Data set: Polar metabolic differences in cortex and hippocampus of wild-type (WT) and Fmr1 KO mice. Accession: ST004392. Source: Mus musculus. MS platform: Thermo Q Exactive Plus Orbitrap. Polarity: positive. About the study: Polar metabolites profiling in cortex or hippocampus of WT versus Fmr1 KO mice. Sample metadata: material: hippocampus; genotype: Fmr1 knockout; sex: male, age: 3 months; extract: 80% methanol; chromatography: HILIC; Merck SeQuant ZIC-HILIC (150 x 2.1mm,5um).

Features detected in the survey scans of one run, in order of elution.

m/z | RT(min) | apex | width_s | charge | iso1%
118.091 | 2.64 | 4.4e4 | 7 | - | -
217.107 | 2.64 | 4.4e4 | 19 | - | -
103.956 | 2.67 | 4.5e5 | 12 | - | -
224.914 | 2.67 | 2.1e5 | 9 | - | -
121.966 | 2.67 | 9.5e4 | 13 | - | -
152.100 | 2.67 | 8.9e4 | 29 | - | -
286.958 | 2.67 | 7.2e4 | 45 | - | -
220.133 | 2.67 | 5.8e4 | 29 | - | -
223.015 | 2.67 | 5.3e4 | 13 | - | -
76.076 | 2.67 | 5.3e4 | 15 | - | -
151.087 | 2.67 | 4.9e4 | 26 | - | -
116.062 | 2.67 | 4.5e4 | 35 | - | -
229.235 | 2.67 | 3.5e4 | 12 | - | -
116.053 | 2.69 | 1.5e5 | 33 | - | -
233.059 | 2.69 | 4.8e4 | 19 | - | -
294.145 | 2.69 | 4.0e4 | 19 | - | -
118.069 | 2.71 | 2.6e5 | 33 | - | -
131.082 | 2.71 | 4.2e4 | 15 | - | -
298.097 | 2.74 | 4.9e5 | 30 | 1 | 17
280.096 | 2.74 | 1.2e5 | 16 | - | -
107.071 | 2.74 | 9.3e4 | 44 | - | -
159.075 | 2.74 | 7.9e4 | 36 | - | -
137.071 | 2.74 | 7.0e4 | 25 | - | -
99.056 | 2.74 | 6.9e4 | 36 | - | -
86.006 | 2.74 | 5.8e4 | 48 | - | -
168.069 | 2.76 | 4.5e5 | 6 | - | -
264.268 | 2.76 | 4.2e5 | 6 | 1 | 25
127.050 | 2.76 | 2.8e5 | 27 | - | -
528.513 | 2.76 | 1.9e5 | 6 | - | -
558.561 | 2.76 | 1.8e5 | 4 | 1 | 47
409.271 | 2.76 | 1.4e5 | 19 | - | -
576.571 | 2.76 | 1.1e5 | 7 | - | -
116.107 | 2.76 | 7.8e4 | 49 | - | -
373.321 | 2.76 | 6.9e4 | 49 | - | -
190.050 | 2.76 | 6.2e4 | 13 | - | -
302.196 | 2.76 | 5.1e4 | 38 | - | -
234.185 | 2.76 | 4.8e4 | 29 | - | -
92.037 | 2.79 | 5.0e5 | 165 | - | -
119.086 | 2.79 | 4.8e5 | 13 | - | -
207.142 | 2.79 | 8.8e4 | 28 | - | -
368.424 | 2.79 | 7.6e4 | 36 | - | -
115.070 | 2.79 | 7.6e4 | 25 | - | -
150.058 | 2.79 | 6.3e4 | 29 | - | -
176.071 | 2.79 | 5.0e4 | 19 | - | -
90.055 | 2.81 | 8.6e4 | 46 | - | -
105.954 | 2.83 | 4.3e5 | 16 | - | -
202.107 | 2.83 | 1.3e5 | 35 | - | -
112.095 | 2.83 | 1.2e5 | 25 | - | -
178.119 | 2.83 | 7.7e4 | 12 | - | -
246.133 | 2.83 | 5.6e4 | 14 | - | -
148.042 | 2.86 | 2.6e5 | 16 | - | -
226.912 | 2.86 | 1.9e5 | 12 | - | -
89.071 | 2.86 | 1.3e5 | 65 | - | -
117.103 | 2.86 | 1.1e5 | 58 | - | -
142.123 | 2.86 | 1.1e5 | 58 | - | -
178.035 | 2.86 | 7.5e4 | 48 | - | -
123.036 | 2.88 | 1.2e5 | 6 | - | -
174.022 | 2.88 | 9.3e4 | 29 | - | -
277.118 | 2.88 | 7.0e4 | 23 | - | -
123.040 | 2.91 | 5.2e5 | 6 | - | -
312.362 | 2.91 | 1.5e5 | 91 | - | -
198.112 | 2.91 | 9.7e4 | 74 | - | -
90.092 | 2.93 | 4.0e5 | 9 | - | -
114.128 | 2.93 | 3.9e5 | 10 | - | -
73.077 | 2.93 | 3.1e5 | 6 | - | -
278.038 | 2.93 | 2.7e5 | 9 | - | -
99.092 | 2.93 | 2.1e5 | 16 | - | -
85.076 | 2.93 | 1.8e5 | 14 | - | -
156.042 | 2.93 | 1.7e5 | 9 | - | -
290.074 | 2.93 | 1.6e5 | 16 | - | -
221.017 | 2.93 | 1.6e5 | 32 | - | -
127.123 | 2.93 | 1.3e5 | 14 | - | -
101.108 | 2.93 | 1.3e5 | 9 | - | -
141.139 | 2.93 | 1.3e5 | 16 | - | -
111.056 | 2.93 | 1.3e5 | 39 | - | -
87.092 | 2.93 | 1.3e5 | 51 | - | -
154.069 | 2.93 | 1.1e5 | 36 | - | -
279.101 | 2.93 | 8.7e4 | 17 | - | -
341.397 | 2.93 | 7.0e4 | 32 | - | -
296.043 | 2.95 | 1.2e5 | 32 | - | -
159.157 | 2.95 | 8.7e4 | 96 | - | -
121.029 | 2.95 | 5.6e4 | 9 | - | -
105.045 | 2.98 | 2.2e5 | 19 | - | -
79.022 | 2.98 | 1.6e5 | 24 | - | -
164.082 | 2.98 | 1.3e5 | 16 | - | -
428.275 | 2.98 | 1.3e5 | 175 | - | -
98.072 | 2.98 | 1.2e5 | 48 | - | -
119.086 | 3.00 | 4.7e5 | 17 | - | -
316.284 | 3.00 | 1.1e5 | 20 | - | -
106.029 | 3.00 | 9.9e4 | 16 | - | -
113.071 | 3.00 | 8.3e4 | 41 | - | -
118.089 | 3.03 | 1.5e5 | 9 | - | -
204.069 | 3.03 | 8.0e4 | 43 | - | -
105.070 | 3.03 | 7.8e4 | 20 | - | -
79.042 | 3.05 | 3.2e5 | 14 | - | -
78.034 | 3.05 | 3.2e5 | 22 | - | -
81.053 | 3.05 | 2.3e5 | 22 | - | -
235.119 | 3.05 | 1.8e5 | 23 | - | -
154.050 | 3.05 | 1.4e5 | 29 | - | -
107.071 | 3.05 | 9.3e4 | 48 | - | -
123.042 | 3.10 | 5.3e5 | 7 | - | -
123.011 | 3.10 | 4.9e5 | 17 | - | -
271.143 | 3.10 | 9.2e4 | 14 | - | -
167.093 | 3.12 | 1.6e5 | 22 | - | -
548.539 | 3.14 | 5.1e5 | 6 | - | -
123.101 | 3.14 | 3.4e5 | 7 | - | -
340.393 | 3.14 | 2.8e5 | 104 | - | -
73.077 | 3.14 | 2.2e5 | 6 | - | -
123.031 | 3.14 | 2.1e5 | 14 | - | -
192.138 | 3.14 | 1.5e5 | 69 | - | -
188.092 | 3.14 | 1.3e5 | 27 | - | -
280.096 | 3.14 | 1.1e5 | 12 | - | -
244.154 | 3.14 | 7.2e4 | 30 | - | -
170.092 | 3.17 | 3.0e5 | 24 | - | -
110.072 | 3.17 | 1.3e5 | 40 | - | -
256.263 | 3.17 | 1.1e5 | 38 | - | -
270.315 | 3.17 | 1.0e5 | 13 | - | -
324.216 | 3.17 | 7.3e4 | 48 | - | -
97.040 | 3.17 | 5.8e4 | 13 | - | -
247.107 | 3.19 | 1.5e5 | 33 | - | -
113.060 | 3.19 | 1.0e5 | 14 | - | -
326.378 | 3.19 | 6.8e4 | 16 | - | -
529.298 | 3.19 | 5.5e4 | 12 | - | -
203.139 | 3.22 | 9.2e4 | 30 | - | -
948.327 | 3.22 | 8.3e4 | 10 | - | -
188.071 | 3.22 | 4.9e4 | 10 | - | -
290.269 | 3.22 | 4.3e4 | 19 | - | -
123.091 | 3.22 | 4.2e4 | 17 | - | -
148.043 | 3.24 | 5.8e5 | 14 | 1 | 8
205.064 | 3.24 | 3.9e5 | 23 | - | -
161.092 | 3.24 | 1.7e5 | 29 | - | -
158.083 | 3.24 | 1.2e5 | 7 | - | -
233.150 | 3.24 | 9.4e4 | 28 | - | -
193.108 | 3.24 | 8.4e4 | 17 | - | -
186.076 | 3.24 | 8.0e4 | 35 | - | -
105.074 | 3.24 | 7.5e4 | 32 | - | -
275.095 | 3.24 | 7.0e4 | 23 | - | -
158.118 | 3.24 | 4.1e4 | 36 | - | -
246.097 | 3.24 | 4.1e4 | 12 | - | -
250.051 | 3.26 | 5.1e5 | 32 | - | -
548.540 | 3.26 | 4.1e5 | 6 | - | -
168.069 | 3.26 | 3.0e5 | 13 | - | -
121.029 | 3.26 | 1.0e5 | 46 | - | -
85.011 | 3.26 | 7.3e4 | 22 | - | -
338.341 | 3.26 | 7.1e4 | 51 | - | -
155.070 | 3.26 | 6.8e4 | 10 | - | -
81.070 | 3.26 | 5.0e4 | 39 | - | -
190.050 | 3.26 | 4.6e4 | 7 | - | -
125.096 | 3.26 | 4.1e4 | 13 | - | -
223.096 | 3.26 | 4.1e4 | 16 | - | -
325.143 | 3.26 | 4.1e4 | 6 | - | -
148.097 | 3.29 | 1.7e5 | 42 | - | -
98.060 | 3.29 | 6.8e4 | 55 | - | -
120.066 | 3.29 | 6.1e4 | 13 | - | -
167.107 | 3.29 | 4.9e4 | 9 | - | -
610.183 | 3.29 | 4.0e4 | 22 | - | -
99.044 | 3.29 | 3.7e4 | 16 | - | -
86.060 | 3.31 | 5.5e5 | 37 | - | -
172.112 | 3.31 | 4.2e5 | 6 | - | -
172.097 | 3.31 | 1.4e5 | 132 | - | -
191.085 | 3.31 | 9.3e4 | 14 | - | -
253.128 | 3.31 | 5.3e4 | 10 | - | -
269.161 | 3.31 | 4.5e4 | 20 | - | -
150.091 | 3.31 | 4.3e4 | 22 | - | -
229.118 | 3.31 | 4.2e4 | 16 | - | -
156.077 | 3.31 | 4.0e4 | 15 | - | -
150.058 | 3.31 | 3.8e4 | 14 | - | -
103.956 | 3.34 | 2.7e5 | 12 | - | -
234.133 | 3.34 | 1.2e5 | 55 | - | -
117.074 | 3.34 | 4.8e4 | 33 | - | -
102.038 | 3.34 | 4.5e4 | 12 | - | -
659.239 | 3.34 | 4.4e4 | 39 | - | -
134.071 | 3.34 | 4.1e4 | 10 | - | -
166.098 | 3.34 | 3.9e4 | 19 | - | -
199.108 | 3.34 | 3.7e4 | 15 | - | -
119.086 | 3.36 | 4.7e5 | 25 | - | -
142.123 | 3.36 | 9.2e4 | 36 | - | -
210.112 | 3.36 | 5.8e4 | 39 | - | -
261.121 | 3.36 | 4.9e4 | 29 | - | -
399.250 | 3.36 | 3.1e4 | 9 | - | -
147.076 | 3.39 | 1.6e5 | 26 | - | -
252.109 | 3.39 | 1.5e5 | 35 | - | -
277.199 | 3.39 | 1.1e5 | 136 | - | -
294.145 | 3.39 | 9.2e4 | 32 | - | -
115.050 | 3.39 | 6.5e4 | 17 | - | -
190.086 | 3.39 | 5.3e4 | 30 | - | -
121.101 | 3.39 | 3.0e4 | 10 | - | -
176.038 | 3.41 | 2.6e5 | 26 | - | -
204.123 | 3.41 | 4.2e4 | 23 | - | -
316.186 | 3.41 | 3.6e4 | 17 | - | -
130.050 | 3.43 | 9.1e4 | 32 | - | -
193.122 | 3.43 | 5.9e4 | 33 | - | -
124.112 | 3.43 | 5.7e4 | 36 | - | -
297.242 | 3.43 | 5.2e4 | 39 | - | -
235.080 | 3.43 | 4.4e4 | 26 | - | -
86.060 | 3.46 | 5.5e5 | 27 | - | -
530.529 | 3.46 | 5.2e5 | 13 | - | -
105.954 | 3.46 | 2.9e5 | 6 | - | -
158.082 | 3.46 | 1.0e5 | 7 | - | -
154.123 | 3.46 | 9.4e4 | 32 | - | -
